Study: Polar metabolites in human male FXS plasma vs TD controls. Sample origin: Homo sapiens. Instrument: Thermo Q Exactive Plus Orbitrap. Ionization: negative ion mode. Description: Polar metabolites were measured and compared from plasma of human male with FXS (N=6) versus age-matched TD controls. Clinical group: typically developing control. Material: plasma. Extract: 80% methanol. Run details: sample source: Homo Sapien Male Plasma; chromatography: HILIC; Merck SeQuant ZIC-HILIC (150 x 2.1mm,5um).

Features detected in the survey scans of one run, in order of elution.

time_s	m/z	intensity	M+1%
491	475.148	8.8e4	-
491	364.038	7.4e4	-
492	292.059	8.3e5	-
492	146.058	6.7e5	-
492	77.968	5.7e5	-
492	245.012	2.7e5	7
492	81.952	1.4e5	-
492	460.110	1.4e5	13
492	132.037	1.3e5	-
492	148.014	1.2e5	-
492	139.039	9.2e4	-
492	321.024	8.7e4	-
492	439.055	8.6e4	-
492	243.088	6.5e4	-
492	259.057	1.9e5	6
493	145.055	4.8e5	-
493	125.003	3.3e5	-
493	249.022	2.4e5	-
493	94.976	1.7e5	-
493	320.027	1.5e5	26
493	272.078	1.3e5	-
493	218.067	1.3e5	-
493	99.055	1.1e5	-
494	456.984	7.5e4	-
494	438.115	6.7e4	25
495	133.051	6.0e5	-
495	124.002	3.6e5	-
495	273.008	3.1e5	10
495	138.066	2.3e5	-
495	126.018	2.2e5	-
495	200.056	2.1e5	-
495	177.077	2.1e5	-
495	212.056	1.6e5	-
495	123.019	1.3e5	-
495	299.969	1.0e5	-
495	298.972	1.0e5	-
495	162.077	9.3e4	-
495	271.094	8.0e4	-
496	297.973	8.1e5	-
496	93.033	6.5e5	-
496	114.018	4.3e5	-
496	96.984	3.3e5	-
496	158.008	2.9e5	-
496	190.035	2.9e5	-
496	127.039	2.0e5	-
496	108.044	1.9e5	-
496	126.055	1.4e5	-
496	311.110	1.1e5	-
496	151.039	1.1e5	-
496	143.070	9.6e4	-
496	84.942	6.9e4	-
496	268.050	6.7e4	-
496	487.179	6.3e5	20
496	384.045	8.9e4	-
498	113.034	6.3e5	-
498	237.049	3.8e5	7
498	124.012	2.6e5	-
498	146.045	2.4e5	-
498	193.035	2.3e5	-
498	175.072	1.7e5	-
498	362.064	1.7e5	-
498	124.003	1.5e5	-
498	252.100	9.3e4	-
498	299.097	8.0e4	-
498	137.023	7.1e4	-
498	240.100	6.5e4	-
498	234.099	6.4e4	-
498	453.928	2.4e5	25
499	75.007	7.2e5	-
499	275.023	5.6e5	13
499	170.996	5.3e5	-
499	171.077	4.8e5	-
499	243.018	3.8e5	-
499	266.088	3.4e5	12
499	197.056	2.4e5	-
499	216.064	2.3e5	-
499	139.006	2.3e5	-
499	305.012	1.6e5	-
499	377.086	1.5e5	-
499	257.078	1.4e5	-
499	144.066	1.4e5	-
499	103.998	1.3e5	-
499	236.077	1.3e5	-
499	248.080	9.9e4	-
499	185.111	9.5e4	-
499	557.184	7.9e5	25
499	467.010	4.1e5	22
499	377.002	1.5e5	13
499	267.072	1.4e5	-
499	319.103	1.4e5	-
499	261.109	1.2e5	-
499	484.880	1.2e5	24
499	473.163	9.5e4	-
499	371.022	8.7e4	-
499	395.131	8.2e4	-
499	449.000	7.0e4	-
500	389.033	8.4e5	12
500	188.056	8.2e5	-
500	343.995	7.1e5	-
500	90.970	5.9e5	-
